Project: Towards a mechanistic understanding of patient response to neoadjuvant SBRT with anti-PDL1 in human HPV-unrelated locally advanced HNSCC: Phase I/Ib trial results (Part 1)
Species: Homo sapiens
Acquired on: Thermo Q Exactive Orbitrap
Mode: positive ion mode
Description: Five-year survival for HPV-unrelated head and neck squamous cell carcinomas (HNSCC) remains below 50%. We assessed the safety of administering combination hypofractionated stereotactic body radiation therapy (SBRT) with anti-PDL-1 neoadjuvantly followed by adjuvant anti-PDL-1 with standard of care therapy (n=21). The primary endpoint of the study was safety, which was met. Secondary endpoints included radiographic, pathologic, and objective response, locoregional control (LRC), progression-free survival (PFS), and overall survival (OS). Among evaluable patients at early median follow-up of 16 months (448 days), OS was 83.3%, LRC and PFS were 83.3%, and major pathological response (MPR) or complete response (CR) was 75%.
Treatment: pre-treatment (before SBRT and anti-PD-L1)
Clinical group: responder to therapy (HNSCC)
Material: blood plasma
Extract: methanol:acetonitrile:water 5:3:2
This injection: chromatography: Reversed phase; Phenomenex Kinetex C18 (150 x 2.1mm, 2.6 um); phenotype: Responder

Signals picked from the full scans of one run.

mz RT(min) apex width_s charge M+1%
108.045 3.23 2.1e4 14 - -
322.078 3.23 2.1e4 13 - -
205.096 3.23 1.9e4 8 - -
595.135 3.23 1.7e4 2 - -
133.076 3.23 1.6e4 5 - -
164.106 3.23 1.5e4 3 - -
194.112 3.23 1.4e4 4 - -
85.061 3.23 1.2e4 3 - -
806.567 3.24 7.4e4 3 - -
411.265 3.24 6.2e4 2 - -
430.380 3.24 5.9e4 5 - -
484.355 3.24 5.3e4 2 - -
489.310 3.24 3.9e4 3 - -
774.599 3.24 3.8e4 3 - -
832.582 3.24 3.2e4 5 - -
512.386 3.24 2.9e4 3 - -
227.154 3.24 2.3e4 2 - -
429.373 3.24 2.3e4 4 - -
838.509 3.24 2.2e4 9 - -
812.606 3.24 2.0e4 2 - -
240.232 3.24 2.0e4 11 - -
108.081 3.24 1.9e4 3 - -
72.058 3.24 1.7e4 11 - -
170.096 3.24 1.7e4 18 - -
102.068 3.24 1.6e4 8 - -
629.194 3.24 1.5e4 4 - -
115.076 3.24 1.4e4 4 - -
144.982 3.25 2.8e5 48 - -
82.946 3.25 5.5e4 11 - -
121.975 3.25 2.4e4 7 - -
268.263 3.25 1.7e4 8 - -
100.113 3.25 1.4e4 2 - -
69.046 3.27 2.3e5 14 - -
130.098 3.27 2.1e4 6 - -
206.067 3.27 1.9e4 4 - -
151.070 3.27 1.8e4 21 - -
226.216 3.27 1.4e4 4 - -
97.053 3.27 4.3e4 3 - -
83.486 3.27 4.3e4 7 - -
213.983 3.28 2.2e4 4 - -
75.032 3.28 2.1e4 6 - -
172.956 3.28 1.9e4 5 - -
205.017 3.28 1.3e4 3 - -
109.102 3.28 1.5e4 4 - -
86.085 3.29 2.4e4 10 - -
239.104 3.29 2.0e4 6 - -
178.081 3.29 2.0e4 14 - -
134.045 3.29 1.9e4 3 - -
217.120 3.29 1.5e4 4 - -
86.037 3.30 3.1e4 6 - -
108.081 3.30 2.6e4 17 - -
148.051 3.30 2.1e4 14 - -
299.258 3.30 2.1e4 19 - -
127.123 3.30 1.9e4 3 - -
96.081 3.30 1.9e4 5 - -
224.067 3.30 1.8e4 5 - -
154.093 3.30 1.7e4 9 - -
240.232 3.30 1.5e4 4 - -
211.119 3.30 1.5e4 5 - -
105.043 3.30 1.9e5 3 - -
80.949 3.30 1.6e5 19 - -
90.977 3.30 6.3e4 13 - -
704.577 3.30 3.3e4 6 - -
832.581 3.30 3.1e4 10 - -
805.553 3.30 2.6e4 5 - -
369.351 3.30 2.5e4 7 - -
628.194 3.30 2.4e4 2 - -
122.097 3.30 2.2e4 6 - -
96.922 3.30 2.1e4 5 - -
131.534 3.30 1.8e4 4 - -
281.165 3.30 1.5e4 3 - -
82.639 3.31 3.0e4 4 - -
611.167 3.31 2.8e4 4 - -
119.082 3.31 2.7e4 7 - -
554.175 3.31 2.1e4 3 - -
218.140 3.31 2.0e4 3 - -
788.612 3.31 2.0e4 2 - -
87.045 3.31 1.9e4 12 - -
111.021 3.31 1.7e4 3 - -
142.050 3.31 1.6e4 4 - -
91.051 3.31 1.5e4 5 - -
83.082 3.31 3.1e4 8 - -
201.114 3.31 1.5e4 4 - -
100.113 3.31 1.5e4 2 - -
137.095 3.32 1.6e4 6 - -
131.053 3.32 1.4e4 3 - -
106.050 3.33 3.7e4 23 - -
89.035 3.33 1.7e4 5 - -
98.035 3.33 1.6e4 2 - -
98.097 3.33 1.4e4 2 - -
114.067 3.33 1.4e5 1 - -
239.133 3.33 2.3e4 30 - -
176.082 3.33 2.1e4 6 - -
129.055 3.33 1.9e4 9 - -
136.070 3.33 1.6e4 5 - -
125.047 3.33 1.6e4 3 - -
595.156 3.34 1.8e4 6 - -
83.074 3.34 1.8e4 3 - -
83.025 3.34 1.7e4 3 - -
83.487 3.34 3.1e4 4 - -
172.956 3.34 2.1e4 2 - -
143.034 3.35 4.8e4 3 - -
127.039 3.35 4.5e4 7 - -
147.079 3.35 3.4e4 11 - -
85.053 3.35 2.6e4 32 - -
196.119 3.35 2.1e4 5 - -
92.038 3.35 2.1e4 8 - -
109.102 3.35 1.7e4 1 - -
114.075 3.36 2.5e5 39 - -
94.053 3.36 2.4e5 29 - -
167.093 3.36 2.1e5 29 1 10
174.090 3.36 1.5e5 34 - -
79.022 3.36 1.2e5 47 - -
105.045 3.36 1.1e5 11 - -
111.079 3.36 1.1e5 39 - -
97.053 3.36 6.4e4 2 - -
67.030 3.36 5.2e4 25 - -
225.060 3.36 3.5e4 12 - -
86.037 3.36 2.7e4 4 - -
127.062 3.36 2.4e4 20 - -
298.082 3.36 2.3e4 14 - -
74.048 3.36 1.4e5 6 - -
141.053 3.36 5.1e4 34 - -
116.058 3.36 4.6e4 5 - -
124.063 3.36 3.9e4 26 - -
220.083 3.36 3.7e4 29 - -
125.035 3.36 3.7e4 7 - -
389.111 3.36 3.3e4 7 - -
144.102 3.36 2.9e4 16 - -
178.081 3.36 2.4e4 23 - -
102.068 3.36 1.8e4 4 - -
104.108 3.37 2.4e5 2 - -
155.093 3.37 6.9e4 24 - -
113.060 3.37 5.7e4 6 - -
161.078 3.37 2.4e4 3 - -
164.057 3.37 2.4e4 2 - -
264.090 3.37 2.2e4 2 - -
241.074 3.37 2.2e4 10 - -
199.180 3.37 2.1e4 25 - -
391.284 3.37 1.9e4 7 - -
374.098 3.37 1.9e4 6 - -
211.082 3.37 7.3e4 8 - -
164.095 3.37 2.6e4 3 - -
89.507 3.37 2.6e4 11 - -
71.025 3.37 2.0e4 4 - -
356.070 3.37 1.7e4 5 - -
141.079 3.38 1.4e5 58 - -
151.074 3.38 1.1e5 41 - -
297.082 3.38 9.1e4 47 - -
463.130 3.38 6.0e4 11 1 40
83.487 3.38 3.9e4 2 - -
122.035 3.38 3.0e4 25 - -
178.072 3.38 2.7e4 28 - -
151.087 3.38 1.9e4 4 - -
99.092 3.39 1.4e5 15 - -
167.931 3.39 3.2e4 29 - -
208.957 3.39 3.0e4 5 - -
122.097 3.39 2.2e4 2 - -
103.087 3.39 2.2e4 12 - -
116.107 3.39 2.5e4 21 - -
211.119 3.39 1.9e4 3 - -
153.090 3.40 2.8e5 39 - -
130.050 3.40 2.6e5 28 - -
82.053 3.40 2.3e5 37 - -
98.048 3.40 2.2e5 34 - -
142.061 3.40 2.0e5 33 - -
141.066 3.40 1.8e5 38 - -
191.093 3.40 1.6e5 28 - -
178.085 3.40 1.5e5 29 - -
143.930 3.40 1.4e5 36 - -
164.082 3.40 1.2e5 37 - -
180.077 3.40 1.0e5 26 - -
165.090 3.40 9.0e4 26 - -
108.069 3.40 7.9e4 26 - -
119.061 3.40 7.5e4 28 - -
207.124 3.40 7.2e4 10 - -
227.104 3.40 5.7e4 4 - -
180.090 3.40 5.4e4 34 - -
162.103 3.40 5.3e4 28 - -
162.077 3.40 5.2e4 9 - -
97.053 3.40 4.9e4 6 - -
66.035 3.40 4.8e4 26 - -
192.100 3.40 4.3e4 4 - -
215.104 3.40 4.2e4 12 - -
521.136 3.40 3.2e4 6 - -
189.101 3.40 3.2e4 28 - -
149.071 3.40 2.9e4 34 - -
669.174 3.40 2.8e4 3 - -
217.096 3.40 2.5e4 5 - -
205.096 3.40 2.2e4 6 - -
198.077 3.40 2.1e4 9 - -
157.097 3.40 2.0e4 9 - -
75.032 3.40 1.9e4 3 - -
228.124 3.40 1.6e4 9 - -
111.056 3.40 2.9e5 26 - -
165.077 3.40 2.8e5 34 - -
150.066 3.40 2.8e5 38 1 7
123.067 3.40 1.9e5 33 - -
131.082 3.40 1.6e5 48 - -
195.088 3.40 1.4e5 41 - -
